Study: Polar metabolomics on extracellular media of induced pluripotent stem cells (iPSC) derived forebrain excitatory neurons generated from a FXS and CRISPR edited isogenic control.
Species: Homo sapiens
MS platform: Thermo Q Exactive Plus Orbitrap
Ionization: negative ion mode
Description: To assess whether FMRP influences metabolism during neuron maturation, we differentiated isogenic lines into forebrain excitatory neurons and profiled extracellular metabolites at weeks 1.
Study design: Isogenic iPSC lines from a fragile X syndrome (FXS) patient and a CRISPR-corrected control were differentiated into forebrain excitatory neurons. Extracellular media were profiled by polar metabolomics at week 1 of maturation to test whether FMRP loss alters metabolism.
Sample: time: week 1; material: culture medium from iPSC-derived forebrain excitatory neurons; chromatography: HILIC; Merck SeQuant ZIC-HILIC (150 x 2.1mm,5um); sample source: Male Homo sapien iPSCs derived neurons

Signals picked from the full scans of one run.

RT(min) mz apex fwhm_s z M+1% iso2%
7.37 257.819 5.1e4 6 - - -
7.37 260.980 5.1e4 10 - - -
7.37 119.946 4.9e4 16 - - -
7.37 142.916 4.3e4 12 - - -
7.37 224.013 3.6e4 8 - - -
7.37 255.822 3.3e4 6 - - -
7.37 117.054 3.1e4 9 - - -
7.39 258.982 4.8e4 6 - - -
7.39 187.073 3.4e4 12 - - -
7.39 147.055 3.2e4 7 - - -
7.39 200.173 3.0e4 10 - - -
7.44 199.804 1.9e5 28 - - -
7.44 171.831 6.1e4 14 - - -
7.44 163.112 5.2e4 96 - - -
7.44 143.035 4.2e4 12 - - -
7.46 136.891 1.7e5 28 - - -
7.46 252.884 8.1e4 6 - - -
7.46 211.784 6.5e4 9 - - -
7.46 254.882 5.9e4 10 - - -
7.46 258.837 4.6e4 9 - - -
7.46 201.801 4.5e4 10 - - -
7.46 255.837 3.8e4 8 - - -
7.46 234.803 3.1e4 10 - - -
7.49 165.040 1.7e5 13 - - -
7.49 122.071 1.2e5 16 - - -
7.49 212.883 1.0e5 20 - - -
7.49 209.787 9.4e4 12 - - -
7.49 417.180 7.1e4 13 1 16 41
7.49 208.789 6.7e4 12 - - -
7.49 314.086 6.1e4 10 - - -
7.49 207.789 5.4e4 12 - - -
7.49 215.093 4.5e4 7 - - -
7.49 214.880 4.5e4 9 - - -
7.49 329.153 4.3e4 13 1 11 47
7.49 182.929 3.7e4 7 - - -
7.51 209.934 1.7e5 17 - - -
7.51 260.998 1.5e5 8 - - -
7.51 251.107 1.4e5 12 - - -
7.51 135.894 7.0e4 25 - - -
7.51 257.925 6.5e4 13 - - -
